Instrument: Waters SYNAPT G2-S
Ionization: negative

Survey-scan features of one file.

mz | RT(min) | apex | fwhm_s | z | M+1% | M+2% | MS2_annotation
162.022 | 2.05 | 4.6e3 | 24 | - | - | - |
361.145 | 2.05 | 4.2e3 | 32 | - | - | - |
145.050 | 2.05 | 4.1e3 | 25 | - | - | - |
399.087 | 2.05 | 3.4e3 | 29 | - | - | - |
292.083 | 2.05 | 3.3e3 | 16 | - | - | - |
443.112 | 2.05 | 3.1e3 | 20 | - | - | - |
232.026 | 2.05 | 3.0e3 | 20 | - | - | - |
179.056 | 2.05 | 2.8e3 | 29 | - | - | - |
387.087 | 2.05 | 2.7e3 | 16 | - | - | - |
277.036 | 2.05 | 2.5e3 | 29 | - | - | - |
268.081 | 2.05 | 2.3e3 | 25 | - | - | - |
385.073 | 2.05 | 1.9e3 | 24 | - | - | - |
391.118 | 2.05 | 1.9e3 | 32 | - | - | - |
393.134 | 2.05 | 1.9e3 | 24 | - | - | - |
531.125 | 2.05 | 1.8e3 | 20 | - | - | - |
199.060 | 2.05 | 1.8e3 | 41 | - | - | - |
169.050 | 2.05 | 1.7e3 | 44 | - | - | - |
180.066 | 2.05 | 1.7e3 | 34 | - | - | - |
188.986 | 2.13 | 2.0e6 | 17 | - | - | - |
109.029 | 2.13 | 2.6e5 | 17 | - | - | - |
121.029 | 2.13 | 7.1e4 | 24 | - | - | - |
303.015 | 2.13 | 3.6e4 | 17 | - | - | - |
285.143 | 2.13 | 2.1e4 | 12 | - | - | - |
543.125 | 2.13 | 2.1e4 | 20 | 1 | 25 | 6 |
247.026 | 2.13 | 8.0e3 | 29 | - | - | - |
305.030 | 2.13 | 5.9e3 | 20 | - | - | - |
217.016 | 2.13 | 5.3e3 | 20 | - | - | - |
415.118 | 2.13 | 4.5e3 | 24 | - | - | - |
119.050 | 2.13 | 4.0e3 | 17 | - | - | - |
465.095 | 2.13 | 3.6e3 | 25 | - | - | - |
453.096 | 2.13 | 3.0e3 | 25 | - | - | - |
565.107 | 2.13 | 2.1e3 | 29 | - | - | - |
333.025 | 2.13 | 1.9e3 | 34 | - | - | - |
209.043 | 2.13 | 1.6e3 | 36 | - | - | - |
261.005 | 2.19 | 1.5e6 | 17 | 1 | 8 | 4 |
273.005 | 2.19 | 9.8e4 | 17 | - | - | - | C10H9O7S-
181.050 | 2.19 | 7.2e4 | 17 | - | - | - |
282.986 | 2.19 | 7.0e4 | 17 | - | - | - |
193.050 | 2.19 | 2.7e4 | 17 | - | - | - |
367.098 | 2.19 | 2.5e4 | 17 | - | - | - |
277.000 | 2.19 | 1.4e4 | 17 | - | - | - |
163.039 | 2.19 | 1.3e4 | 17 | - | - | - |
317.030 | 2.19 | 8.7e3 | 13 | - | - | - |
137.060 | 2.19 | 7.9e3 | 17 | - | - | - |
367.062 | 2.19 | 7.4e3 | 32 | - | - | - |
339.067 | 2.19 | 7.3e3 | 17 | - | - | - |
197.044 | 2.19 | 5.4e3 | 13 | - | - | - |
447.052 | 2.19 | 4.5e3 | 20 | - | - | - |
333.114 | 2.19 | 4.3e3 | 17 | - | - | - |
239.055 | 2.19 | 2.5e3 | 29 | - | - | - |
379.155 | 2.19 | 2.3e3 | 41 | - | - | - |
356.094 | 2.19 | 2.1e3 | 24 | - | - | - |
437.101 | 2.19 | 1.8e3 | 46 | - | - | - |
363.160 | 2.19 | 1.6e3 | 37 | - | - | - |
167.071 | 2.19 | 1.6e3 | 20 | - | - | - |
369.077 | 2.27 | 1.5e5 | 17 | 1 | 13 | - |
242.995 | 2.27 | 3.0e4 | 17 | - | - | - |
255.086 | 2.27 | 2.1e4 | 25 | - | - | - |
391.059 | 2.27 | 1.4e4 | 22 | - | - | - |
252.086 | 2.27 | 9.7e3 | 24 | - | - | - |
160.040 | 2.27 | 6.8e3 | 32 | - | - | - |
385.108 | 2.27 | 5.4e3 | 22 | - | - | - |
259.116 | 2.27 | 4.6e3 | 13 | - | - | - |
272.021 | 2.27 | 4.1e3 | 29 | - | - | - |
511.100 | 2.27 | 2.8e3 | 17 | - | - | - |
379.060 | 2.27 | 2.7e3 | 41 | - | - | - |
291.051 | 2.27 | 2.5e3 | 20 | - | - | - |
381.076 | 2.27 | 2.3e3 | 44 | - | - | - |
220.060 | 2.27 | 2.3e3 | 36 | - | - | - |
429.132 | 2.27 | 2.1e3 | 32 | - | - | - |
203.001 | 2.33 | 2.0e5 | 17 | - | - | - |
275.020 | 2.33 | 1.1e5 | 17 | 1 | 10 | - |
371.093 | 2.33 | 9.0e4 | 17 | 1 | 16 | - |
245.010 | 2.33 | 4.7e4 | 17 | 1 | 11 | - |
377.139 | 2.33 | 3.1e4 | 17 | - | - | - |
175.024 | 2.33 | 1.9e4 | 69 | 1 | 8 | - |
270.988 | 2.33 | 1.7e4 | 29 | - | - | - |
123.045 | 2.33 | 1.3e4 | 25 | - | - | - |
393.074 | 2.33 | 1.1e4 | 17 | 1 | 16 | - |
195.065 | 2.33 | 9.2e3 | 20 | - | - | - |
297.002 | 2.33 | 9.2e3 | 34 | - | - | - |
399.122 | 2.33 | 7.3e3 | 17 | 1 | 21 | - |
383.091 | 2.33 | 7.0e3 | 17 | 1 | 21 | - |
179.034 | 2.33 | 6.9e3 | 49 | - | - | - |
135.045 | 2.33 | 5.8e3 | 29 | - | - | - |
161.023 | 2.33 | 5.3e3 | 17 | - | - | - |
401.103 | 2.33 | 3.8e3 | 41 | - | - | - |
315.014 | 2.33 | 2.9e3 | 25 | - | - | - |
320.112 | 2.33 | 2.6e3 | 16 | - | - | - |
213.075 | 2.33 | 2.2e3 | 32 | - | - | - |
251.053 | 2.33 | 1.9e3 | 29 | - | - | - |
185.081 | 2.33 | 1.9e3 | 25 | - | - | - |
397.071 | 2.33 | 1.9e3 | 41 | - | - | - |
337.088 | 2.33 | 1.8e3 | 32 | - | - | - |
365.083 | 2.33 | 1.7e3 | 29 | - | - | - |
417.134 | 2.33 | 1.7e3 | 44 | - | - | - |
332.114 | 2.33 | 1.6e3 | 20 | - | - | - |
263.101 | 2.41 | 1.9e6 | 16 | - | - | - |
178.050 | 2.41 | 1.8e6 | 12 | - | - | - | C9H8NO3-
212.001 | 2.41 | 1.4e6 | 20 | - | - | - |
145.061 | 2.41 | 4.9e5 | 12 | - | - | - |
250.069 | 2.41 | 5.9e4 | 20 | - | - | - |
289.035 | 2.41 | 5.2e4 | 12 | - | - | - |
127.051 | 2.41 | 4.0e4 | 12 | - | - | - |
383.038 | 2.41 | 2.0e4 | 20 | - | - | - |
132.045 | 2.41 | 1.8e4 | 12 | - | - | - |
326.083 | 2.41 | 1.2e4 | 17 | - | - | - |
128.035 | 2.41 | 1.0e4 | 20 | - | - | - |
206.080 | 2.41 | 1.0e4 | 41 | - | - | - |
162.055 | 2.41 | 9.5e3 | 20 | - | - | - |
246.989 | 2.41 | 8.7e3 | 16 | - | - | - |
401.174 | 2.41 | 8.2e3 | 29 | - | - | - |
165.055 | 2.41 | 5.8e3 | 16 | - | - | - |
401.139 | 2.41 | 5.4e3 | 37 | 1 | 20 | - |
403.154 | 2.41 | 5.2e3 | 41 | - | - | - |
149.060 | 2.41 | 4.0e3 | 16 | - | - | - |
357.113 | 2.41 | 3.3e3 | 29 | - | - | - |
191.055 | 2.41 | 3.3e3 | 44 | - | - | - |
209.080 | 2.41 | 3.2e3 | 12 | - | - | - |
311.072 | 2.41 | 3.1e3 | 24 | - | - | - |
299.019 | 2.41 | 3.1e3 | 24 | - | - | - |
409.107 | 2.41 | 2.8e3 | 16 | - | - | - |
341.028 | 2.41 | 2.2e3 | 37 | - | - | - |
306.098 | 2.41 | 1.8e3 | 24 | - | - | - |
241.117 | 2.47 | 5.4e5 | 17 | 1 | 10 | 1 |
287.019 | 2.47 | 4.7e5 | 17 | - | - | - |
367.098 | 2.47 | 8.2e4 | 20 | 1 | 16 | - |
258.989 | 2.47 | 2.8e4 | 41 | 1 | 8 | - |
207.065 | 2.47 | 2.6e4 | 20 | - | - | - |
173.045 | 2.47 | 2.0e4 | 20 | - | - | - |
171.065 | 2.47 | 1.2e4 | 20 | - | - | - |
525.114 | 2.47 | 1.1e4 | 17 | - | - | - |
295.126 | 2.47 | 8.7e3 | 20 | - | - | - |
335.130 | 2.47 | 7.0e3 | 17 | - | - | - |
309.102 | 2.47 | 6.9e3 | 12 | - | - | - |
369.111 | 2.47 | 6.8e3 | 20 | - | - | - |
443.152 | 2.47 | 6.4e3 | 20 | - | - | - |
222.077 | 2.47 | 4.7e3 | 12 | - | - | - |
355.098 | 2.47 | 3.4e3 | 29 | - | - | - |
361.108 | 2.47 | 3.1e3 | 24 | - | - | - |
197.128 | 2.47 | 2.4e3 | 24 | - | - | - |
230.011 | 2.53 | 6.1e5 | 16 | - | - | - |
150.055 | 2.53 | 6.8e4 | 12 | - | - | - |
415.026 | 2.53 | 2.1e4 | 20 | 1 | 15 | - |
242.010 | 2.53 | 1.9e4 | 16 | - | - | - |
331.045 | 2.53 | 9.8e3 | 16 | - | - | - |
359.129 | 2.53 | 5.3e3 | 46 | 1 | 21 | - |
371.129 | 2.53 | 4.6e3 | 12 | - | - | - |
525.223 | 2.53 | 4.1e3 | 12 | - | - | - |
425.101 | 2.53 | 2.7e3 | 49 | - | - | - |
335.072 | 2.53 | 1.9e3 | 20 | - | - | - |
183.065 | 2.53 | 1.8e3 | 41 | - | - | - |
257.010 | 2.61 | 2.5e4 | 17 | - | - | - |
193.034 | 2.61 | 1.9e4 | 17 | - | - | - |
177.055 | 2.61 | 8.6e3 | 13 | - | - | - |
215.091 | 2.61 | 6.8e3 | 17 | - | - | - |
137.060 | 2.61 | 6.5e3 | 17 | - | - | - |
435.083 | 2.61 | 4.1e3 | 24 | - | - | - |
439.119 | 2.61 | 3.8e3 | 37 | 1 | 29 | - |
389.079 | 2.61 | 3.3e3 | 17 | - | - | - |
237.073 | 2.61 | 3.0e3 | 17 | - | - | - |
471.177 | 2.61 | 2.7e3 | 20 | - | - | - |
455.112 | 2.61 | 2.1e3 | 46 | - | - | - |
131.035 | 2.61 | 1.7e3 | 17 | - | - | - |
201.112 | 2.67 | 5.3e4 | 17 | - | - | - |
379.097 | 2.67 | 3.0e4 | 17 | - | - | - |
130.087 | 2.67 | 8.9e3 | 24 | - | - | - |
190.050 | 2.67 | 5.1e3 | 20 | - | - | - |
347.130 | 2.67 | 5.0e3 | 17 | - | - | - |
341.120 | 2.67 | 3.7e3 | 29 | - | - | - |
469.162 | 2.67 | 2.1e3 | 17 | - | - | - |
229.016 | 2.67 | 2.0e3 | 17 | - | - | - |
225.111 | 2.67 | 2.0e3 | 24 | - | - | - |
205.049 | 2.67 | 1.8e3 | 37 | - | - | - |
405.169 | 2.67 | 1.6e3 | 46 | - | - | - |
203.001 | 2.75 | 3.3e5 | 25 | - | - | - |
350.083 | 2.75 | 6.4e4 | 17 | - | - | - |
123.045 | 2.75 | 3.2e4 | 17 | - | - | - |
259.025 | 2.75 | 1.3e4 | 25 | - | - | - |
239.088 | 2.75 | 1.1e4 | 24 | - | - | - |
157.086 | 2.75 | 9.6e3 | 24 | - | - | - |
264.085 | 2.75 | 7.0e3 | 20 | - | - | - |
331.099 | 2.75 | 5.1e3 | 20 | - | - | - |
349.145 | 2.75 | 4.9e3 | 20 | - | - | - |
345.150 | 2.75 | 4.7e3 | 20 | - | - | - |
199.096 | 2.75 | 3.2e3 | 20 | - | - | - |
179.070 | 2.75 | 2.9e3 | 24 | - | - | - |
421.163 | 2.75 | 2.4e3 | 21 | - | - | - |
308.113 | 2.75 | 1.6e3 | 24 | - | - | - |
245.010 | 2.81 | 2.5e4 | 17 | - | - | - |
165.055 | 2.81 | 9.9e3 | 17 | - | - | - |
363.124 | 2.81 | 5.1e3 | 17 | - | - | - |
254.993 | 2.81 | 3.6e3 | 24 | - | - | - |
329.029 | 2.81 | 3.3e3 | 24 | - | - | - |
107.050 | 2.89 | 4.7e5 | 15 | - | - | - |
173.081 | 2.89 | 3.2e3 | 15 | - | - | - |
351.066 | 2.89 | 2.3e3 | 29 | - | - | - |
187.006 | 2.94 | 3.2e6 | 15 | 1 | 17 | - |
495.215 | 2.94 | 3.2e5 | 20 | - | - | - |
273.005 | 2.94 | 4.1e4 | 17 | 1 | 9 | - |
193.050 | 2.94 | 9.7e3 | 20 | - | - | - |
195.065 | 2.94 | 8.7e3 | 17 | - | - | - |
217.016 | 2.94 | 5.8e3 | 28 | - | - | - |
225.075 | 2.94 | 2.8e3 | 24 | - | - | - |
203.001 | 3.00 | 1.1e5 | 15 | - | - | - |
123.045 | 3.00 | 1.5e4 | 15 | - | - | - |
373.109 | 3.00 | 1.2e4 | 20 | 1 | 20 | - |
359.130 | 3.00 | 8.7e3 | 28 | - | - | - |
343.136 | 3.00 | 6.5e3 | 15 | - | - | - |
395.091 | 3.00 | 6.5e3 | 28 | - | - | - |
218.996 | 3.00 | 6.3e3 | 20 | - | - | - |
255.133 | 3.08 | 1.9e5 | 20 | - | - | - |
145.062 | 3.08 | 4.3e4 | 17 | - | - | - |
375.125 | 3.08 | 3.8e4 | 13 | 1 | 16 | - |
401.138 | 3.08 | 1.6e4 | 25 | 1 | 16 | - |
165.055 | 3.08 | 1.2e4 | 17 | - | - | - |
383.093 | 3.08 | 9.9e3 | 17 | - | - | - |
397.107 | 3.08 | 9.8e3 | 25 | 1 | 17 | - |
383.128 | 3.08 | 4.2e3 | 25 | - | - | - |
199.096 | 3.08 | 3.2e3 | 25 | - | - | - |
257.137 | 3.08 | 2.7e3 | 33 | - | - | - |
221.079 | 3.08 | 1.9e3 | 13 | - | - | - |
287.147 | 3.08 | 1.9e3 | 33 | - | - | - |
403.191 | 3.08 | 1.8e3 | 17 | - | - | - |
427.155 | 3.08 | 1.7e3 | 25 | - | - | - |
465.128 | 3.08 | 1.6e3 | 25 | - | - | - |
185.081 | 3.14 | 9.2e4 | 17 | - | - | - |
207.063 | 3.14 | 3.8e4 | 17 | - | - | - |
283.025 | 3.14 | 3.6e4 | 17 | - | - | - |
333.056 | 3.14 | 2.3e4 | 28 | - | - | - |
203.070 | 3.14 | 6.5e3 | 12 | - | - | - |
135.045 | 3.14 | 4.9e3 | 17 | - | - | - |
343.099 | 3.14 | 4.2e3 | 21 | - | - | - |
147.045 | 3.14 | 2.9e3 | 21 | - | - | - |
439.118 | 3.14 | 2.6e3 | 25 | - | - | - |
178.050 | 3.14 | 2.5e3 | 45 | - | - | - |
205.049 | 3.14 | 2.4e3 | 17 | - | - | - |
401.175 | 3.14 | 2.1e3 | 28 | - | - | - |
409.109 | 3.14 | 1.9e3 | 32 | 1 | 21 | - |
455.146 | 3.14 | 1.6e3 | 28 | - | - | - |
212.001 | 3.22 | 7.7e3 | 17 | - | - | - |
267.133 | 3.22 | 7.0e3 | 20 | - | - | - |
497.231 | 3.22 | 6.5e3 | 28 | - | - | - |
239.089 | 3.22 | 5.8e3 | 17 | - | - | - |
299.020 | 3.22 | 3.2e3 | 17 | - | - | - |
243.122 | 3.22 | 3.0e3 | 20 | - | - | - |
435.086 | 3.22 | 2.9e3 | 21 | - | - | - |
285.005 | 3.22 | 2.5e3 | 17 | - | - | - |
299.158 | 3.22 | 2.1e3 | 37 | - | - | - |
206.081 | 3.22 | 2.1e3 | 17 | - | - | - |
437.099 | 3.22 | 1.6e3 | 24 | - | - | - |
264.086 | 3.28 | 3.3e4 | 20 | - | - | - |
389.137 | 3.28 | 1.5e4 | 13 | - | - | - |
297.041 | 3.28 | 4.8e3 | 17 | - | - | - |
439.154 | 3.28 | 4.7e3 | 20 | - | - | - |
393.114 | 3.28 | 4.2e3 | 17 | - | - | - |
273.041 | 3.28 | 3.2e3 | 28 | - | - | - |
523.209 | 3.28 | 2.4e3 | 25 | - | - | - |
249.075 | 3.28 | 1.8e3 | 20 | - | - | - |
445.164 | 3.28 | 1.7e3 | 25 | - | - | - |
451.114 | 3.28 | 1.6e3 | 25 | 1 | 18 | - |
209.045 | 3.28 | 1.5e3 | 21 | - | - | - |
525.224 | 3.36 | 1.7e4 | 15 | - | - | - |
343.135 | 3.36 | 9.2e3 | 15 | 1 | 20 | - |
236.091 | 3.36 | 8.7e3 | 32 | - | - | - |
403.154 | 3.36 | 8.2e3 | 20 | 1 | 17 | - |
495.214 | 3.36 | 5.1e3 | 15 | - | - | - |
275.020 | 3.36 | 4.0e3 | 20 | - | - | - |
259.026 | 3.36 | 3.6e3 | 15 | - | - | - |
369.114 | 3.36 | 3.4e3 | 15 | - | - | - |
431.146 | 3.36 | 2.8e3 | 20 | - | - | - |
285.130 | 3.36 | 2.2e3 | 20 | - | - | - |
425.136 | 3.36 | 2.1e3 | 24 | 1 | 23 | - |
285.039 | 3.36 | 2.1e3 | 20 | - | - | - |
411.122 | 3.36 | 1.9e3 | 20 | - | - | - |
405.168 | 3.36 | 1.7e3 | 15 | - | - | - |
339.068 | 3.42 | 9.3e3 | 41 | - | - | - |
459.144 | 3.42 | 7.5e3 | 40 | - | - | - |
195.065 | 3.42 | 2.7e3 | 17 | - | - | - |
471.176 | 3.42 | 2.1e3 | 17 | - | - | - |
453.169 | 3.48 | 2.4e4 | 20 | - | - | - |
361.145 | 3.48 | 9.4e3 | 37 | 1 | 16 | - |
449.195 | 3.48 | 7.9e3 | 12 | - | - | - |
303.105 | 3.48 | 3.3e3 | 24 | - | - | - |
253.104 | 3.48 | 2.5e3 | 37 | - | - | - |
371.090 | 3.48 | 1.9e3 | 20 | - | - | - |
215.000 | 3.56 | 9.2e4 | 12 | - | - | - |
135.045 | 3.56 | 2.6e4 | 12 | - | - | - |
248.094 | 3.56 | 2.0e4 | 17 | - | - | - |
197.081 | 3.56 | 1.3e4 | 13 | 1 | 13 | - |
219.063 | 3.56 | 1.1e4 | 13 | - | - | - |
153.091 | 3.56 | 4.1e3 | 20 | - | - | - |
141.092 | 3.56 | 3.4e3 | 20 | - | - | - |
385.144 | 3.56 | 3.1e3 | 17 | - | - | - |
445.175 | 3.56 | 2.8e3 | 32 | - | - | - |
379.097 | 3.56 | 2.5e3 | 37 | - | - | - |
164.071 | 3.56 | 2.3e3 | 15 | - | - | - |
185.081 | 3.56 | 1.9e3 | 20 | - | - | - |
391.097 | 3.61 | 1.7e4 | 17 | - | - | - |
269.148 | 3.61 | 1.4e4 | 28 | - | - | - |
413.079 | 3.61 | 6.3e3 | 21 | - | - | - |
387.196 | 3.61 | 4.4e3 | 17 | - | - | - |
167.034 | 3.61 | 3.2e3 | 17 | - | - | - |
245.138 | 3.61 | 2.9e3 | 25 | - | - | - |
459.083 | 3.61 | 2.7e3 | 23 | - | - | - |
447.216 | 3.61 | 2.5e3 | 32 | - | - | - |
257.148 | 3.69 | 6.7e4 | 33 | - | - | - |
273.005 | 3.69 | 9.0e3 | 17 | - | - | - |
207.063 | 3.69 | 7.7e3 | 20 | - | - | - |
243.122 | 3.69 | 6.3e3 | 21 | - | - | - |
383.093 | 3.69 | 4.1e3 | 17 | - | - | - |
313.035 | 3.69 | 1.9e3 | 28 | - | - | - |
367.098 | 3.75 | 1.7e4 | 17 | - | - | - |
313.089 | 3.75 | 1.5e4 | 20 | - | - | - |
193.049 | 3.75 | 1.0e4 | 17 | - | - | - |
335.071 | 3.75 | 6.5e3 | 20 | - | - | - |
495.214 | 3.75 | 5.7e3 | 17 | - | - | - |
381.113 | 3.75 | 1.9e3 | 17 | - | - | - |
325.089 | 3.83 | 3.9e4 | 15 | - | - | - |
459.143 | 3.83 | 3.3e4 | 12 | - | - | - |
481.124 | 3.83 | 1.3e4 | 12 | 1 | 21 | 6 |
393.075 | 3.83 | 1.1e4 | 15 | - | - | - |
385.163 | 3.83 | 1.0e4 | 20 | 1 | 23 | - |
283.116 | 3.83 | 3.6e3 | 20 | - | - | - |
335.130 | 3.83 | 3.5e3 | 20 | - | - | - |
403.115 | 3.83 | 2.9e3 | 20 | - | - | - |
295.025 | 3.89 | 1.3e5 | 25 | - | - | - |
199.006 | 3.89 | 2.3e4 | 20 | - | - | - |
215.070 | 3.89 | 7.1e3 | 17 | - | - | - |
169.065 | 3.89 | 6.1e3 | 25 | - | - | - |
453.133 | 3.89 | 4.7e3 | 25 | - | - | - |
149.061 | 3.89 | 2.0e3 | 17 | - | - | - |
377.139 | 3.89 | 1.5e3 | 20 | 1 | 26 | - |
229.016 | 3.95 | 1.6e4 | 12 | - | - | - | C9H9O5S-
457.127 | 3.95 | 6.3e3 | 36 | - | - | - |
359.130 | 3.95 | 3.4e3 | 36 | - | - | - |
479.108 | 3.95 | 3.1e3 | 15 | - | - | - |
183.102 | 3.95 | 1.9e3 | 20 | - | - | - |
245.138 | 3.95 | 1.7e3 | 20 | - | - | - |
201.021 | 3.95 | 1.6e3 | 23 | - | - | - |
247.153 | 3.95 | 1.6e3 | 33 | - | - | - |
217.016 | 4.03 | 8.9e4 | 13 | - | - | - |
391.098 | 4.03 | 1.8e4 | 20 | - | - | - |
273.041 | 4.03 | 1.4e4 | 12 | - | - | - |
193.034 | 4.03 | 1.3e4 | 16 | - | - | - |
137.061 | 4.03 | 9.1e3 | 13 | - | - | - |
413.079 | 4.03 | 7.8e3 | 23 | - | - | - |
459.084 | 4.03 | 5.7e3 | 28 | - | - | - |
397.108 | 4.03 | 2.4e3 | 16 | - | - | - |
193.085 | 4.03 | 1.6e3 | 25 | - | - | - |
383.166 | 4.09 | 2.8e3 | 28 | - | - | - |
341.029 | 4.09 | 2.7e3 | 16 | - | - | - |
241.106 | 4.16 | 4.1e3 | 20 | - | - | - |
242.995 | 4.16 | 2.7e3 | 12 | - | - | - |
297.041 | 4.16 | 2.6e3 | 20 | - | - | - |
399.123 | 4.16 | 2.3e3 | 40 | - | - | - |
165.055 | 4.22 | 6.5e3 | 16 | - | - | - |
361.145 | 4.22 | 5.8e3 | 16 | - | - | - |
525.224 | 4.22 | 5.6e3 | 25 | - | - | - |
343.136 | 4.22 | 3.3e3 | 20 | - | - | - |
447.180 | 4.22 | 3.0e3 | 20 | - | - | - |
263.088 | 4.22 | 2.0e3 | 28 | - | - | - |
485.159 | 4.30 | 4.6e4 | 33 | 1 | 24 | - |
187.097 | 4.30 | 2.2e4 | 12 | 1 | 8 | - |
209.079 | 4.30 | 1.2e4 | 12 | 1 | 9 | - | C9H14NaO4-
507.141 | 4.30 | 1.2e4 | 20 | - | - | - |
259.026 | 4.30 | 4.6e3 | 12 | - | - | - |
125.097 | 4.30 | 3.9e3 | 12 | - | - | - |
277.065 | 4.30 | 2.6e3 | 12 | - | - | - |
449.195 | 4.30 | 1.8e3 | 23 | - | - | - |
396.106 | 4.36 | 5.8e3 | 20 | 1 | 17 | - |
445.183 | 4.36 | 2.6e3 | 12 | - | - | - |
283.025 | 4.36 | 2.5e3 | 28 | - | - | - |
427.191 | 4.36 | 2.0e3 | 16 | - | - | - |
481.235 | 4.36 | 1.8e3 | 32 | - | - | - |
373.145 | 4.42 | 5.1e3 | 16 | - | - | - |
455.184 | 4.42 | 4.6e3 | 15 | - | - | - |
153.092 | 4.42 | 2.9e3 | 20 | - | - | - |
219.063 | 4.42 | 2.2e3 | 20 | - | - | - |
339.014 | 4.42 | 1.7e3 | 12 | - | - | - |
495.215 | 4.50 | 1.7e5 | 13 | - | - | - |
337.134 | 4.50 | 3.1e4 | 13 | 1 | 16 | 3 |
405.119 | 4.50 | 3.7e3 | 17 | - | - | - |
525.225 | 4.50 | 3.4e3 | 20 | - | - | - |
389.139 | 4.50 | 2.6e3 | 20 | - | - | - |
473.104 | 4.50 | 1.6e3 | 20 | - | - | - |
269.148 | 4.56 | 7.1e5 | 13 | 1 | 11 | 1 |
345.151 | 4.56 | 2.5e5 | 17 | 1 | 14 | - |
541.256 | 4.56 | 2.5e4 | 20 | 1 | 32 | - |
413.137 | 4.56 | 1.8e4 | 20 | - | - | - |
145.061 | 4.56 | 1.2e4 | 13 | - | - | - |
361.146 | 4.56 | 1.2e4 | 17 | - | - | - |
333.203 | 4.56 | 4.5e3 | 17 | - | - | - |
481.121 | 4.56 | 2.4e3 | 23 | - | - | - |
375.161 | 4.56 | 2.4e3 | 17 | - | - | - |
405.171 | 4.63 | 3.2e4 | 17 | - | - | - |
427.152 | 4.63 | 7.7e3 | 13 | 1 | 19 | 3 |
445.201 | 4.63 | 3.6e3 | 17 | - | - | - |
385.181 | 4.63 | 3.5e3 | 17 | - | - | - |
267.120 | 4.63 | 3.3e3 | 32 | - | - | - |
